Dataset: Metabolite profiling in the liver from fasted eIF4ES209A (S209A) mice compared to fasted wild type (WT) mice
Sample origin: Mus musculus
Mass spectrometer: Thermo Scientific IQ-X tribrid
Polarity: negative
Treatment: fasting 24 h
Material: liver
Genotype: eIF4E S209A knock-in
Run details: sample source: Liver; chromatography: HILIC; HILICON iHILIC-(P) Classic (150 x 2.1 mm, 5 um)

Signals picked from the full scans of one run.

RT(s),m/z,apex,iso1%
822,262.904,7.8e3,-
823,464.764,9.5e4,5
823,448.790,5.6e4,-
823,285.875,5.1e4,-
823,236.918,4.3e4,-
823,220.944,4.1e4,-
823,602.676,4.0e4,-
823,302.890,3.5e4,-
823,203.929,3.5e4,-
823,504.756,3.4e4,-
823,482.736,3.4e4,-
823,304.870,3.2e4,-
823,586.702,3.1e4,-
823,325.868,2.0e4,-
823,570.728,2.0e4,-
823,140.978,1.9e4,-
823,358.857,1.8e4,-
823,724.614,1.8e4,-
823,604.674,1.8e4,-
823,269.901,1.7e4,-
823,374.831,1.5e4,-
823,407.813,1.5e4,-
823,286.916,1.4e4,-
823,203.908,1.4e4,-
823,642.668,1.3e4,-
823,187.955,1.2e4,-
823,740.588,1.2e4,-
823,626.694,1.1e4,-
823,198.910,1.1e4,-
823,450.788,1.1e4,-
823,325.847,1.0e4,-
823,846.552,9.5e3,-
823,582.693,9.2e3,-
823,341.821,9.2e3,-
823,309.873,8.9e3,-
823,506.754,8.8e3,-
823,862.526,8.6e3,-
823,180.932,8.5e3,-
823,496.769,8.4e3,-
823,320.862,8.3e3,-
823,480.795,8.1e3,-
823,224.883,7.7e3,-
823,472.751,7.6e3,-
825,382.818,1.1e5,4
825,162.960,9.0e4,-
825,366.844,4.8e4,-
825,116.964,4.0e4,-
825,432.816,2.0e4,-
825,164.978,1.6e4,-
825,187.934,1.6e4,-
825,522.728,1.5e4,-
825,564.720,1.5e4,-
825,488.782,1.5e4,-
825,440.803,1.4e4,-
825,182.935,1.4e4,-
825,350.870,1.3e4,-
825,160.957,1.2e4,-
825,220.900,1.2e4,-
825,588.701,1.2e4,-
825,708.640,1.1e4,-
825,692.666,9.3e3,-
825,116.967,9.0e3,-
825,548.746,8.1e3,-
825,830.578,7.9e3,-
825,554.754,7.8e3,-
825,106.986,7.8e3,-
825,287.873,7.7e3,-
827,188.939,6.8e4,-
827,310.878,4.4e4,-
827,228.932,3.1e4,-
827,99.006,3.0e4,-
827,160.953,2.2e4,-
827,100.989,2.1e4,-
827,96.988,1.9e4,-
827,138.944,1.4e4,-
827,81.991,1.3e4,-
827,100.989,1.2e4,-
827,138.948,1.2e4,-
827,342.883,1.2e4,-
827,204.918,1.0e4,-
828,166.936,8.1e3,-
830,184.968,2.4e4,-
830,116.954,1.1e4,-
830,244.932,9.9e3,-
830,115.001,9.1e3,-
832,156.952,3.4e4,-
832,200.942,3.0e4,-
832,72.972,9.5e3,-
833,216.916,8.4e3,-
835,118.918,1.6e4,-
837,93.019,1.5e4,-
837,154.062,7.9e3,-
838,145.062,1.5e4,-
840,195.051,2.2e4,-
840,240.160,1.4e4,-
841,76.970,1.5e4,-
843,118.051,1.9e4,-
845,124.007,9.1e3,-
848,308.186,1.6e4,18
849,169.098,5.5e4,10
849,248.973,3.3e4,-
849,238.891,1.9e4,-
849,120.066,1.0e4,-
851,641.090,1.5e4,-
851,280.377,1.0e4,-
854,93.034,3.0e4,-
854,170.997,1.2e4,-
854,316.779,7.5e3,-
856,78.959,3.6e4,-
856,165.041,1.2e4,-
857,115.004,1.4e4,-
860,84.009,2.5e4,-
862,103.040,7.8e4,-
864,87.009,4.2e4,-
864,306.076,1.8e4,-
865,194.906,5.2e4,-
867,146.966,1.4e4,-
867,182.046,9.7e3,-
868,159.066,9.4e3,-
871,95.980,8.9e3,-
873,135.030,1.0e4,-
876,107.036,7.9e3,-
878,111.020,7.0e4,-
878,91.030,5.2e4,-
879,119.035,1.3e4,-
879,149.046,1.0e4,-
879,167.057,9.0e3,-
881,111.000,7.5e3,-
882,74.025,9.2e4,-
884,279.233,2.2e4,-
886,166.054,1.2e5,-
887,89.043,3.1e4,-
887,127.051,2.5e4,-
887,71.014,1.5e4,-
890,99.926,1.8e4,-
892,87.009,4.2e4,-
892,143.035,2.4e4,-
892,346.055,7.8e3,-
895,130.051,2.0e4,-
897,281.248,1.7e4,-
898,256.236,2.3e4,-
898,238.108,1.4e4,-
898,81.046,9.7e3,-
898,309.095,8.6e3,-
898,238.128,7.8e3,-
900,103.040,8.3e4,-
900,114.934,1.5e4,-
900,135.050,1.3e4,-
900,136.892,1.2e4,-
901,306.171,7.9e3,-
901,220.147,7.9e3,-
903,195.906,8.5e3,-
904,143.915,6.4e4,-
906,101.024,1.1e5,-
906,158.944,8.6e3,-
906,111.056,8.2e3,-
908,136.051,1.6e4,-
908,94.998,7.8e3,-
909,154.087,9.8e3,-
909,144.916,8.3e3,-
909,187.905,7.8e3,-
911,255.233,1.3e5,-
911,94.993,5.3e4,-
911,173.045,1.0e4,-
912,135.945,1.4e4,-
912,116.025,1.1e4,-
912,90.028,9.1e3,-
914,293.176,7.6e3,-
916,106.041,3.2e4,-
916,132.057,8.1e3,-
917,96.009,6.0e4,-
917,78.959,3.3e4,-
920,127.040,9.3e3,-
922,96.960,2.0e4,-
922,115.004,1.5e4,-
923,117.929,3.2e4,-
923,283.264,2.3e4,-
923,148.051,1.4e4,-
923,94.001,1.2e4,-
923,178.903,8.1e3,-
925,75.009,4.2e4,-
925,136.051,1.7e4,-
926,187.061,8.0e3,-
928,99.009,1.6e4,-
934,91.040,3.4e4,-
936,103.040,7.3e4,-
936,309.170,1.3e4,-
939,94.993,5.1e4,-
939,116.035,3.1e4,-
941,93.019,1.9e4,-
942,96.009,6.5e4,-
942,112.999,1.2e4,-
942,166.062,8.4e3,-
945,103.040,7.5e4,-
945,92.022,2.8e4,-
947,83.014,1.5e4,-
947,156.943,1.4e4,-
948,91.030,4.0e4,-
948,115.004,1.4e4,-
950,74.025,9.1e4,-
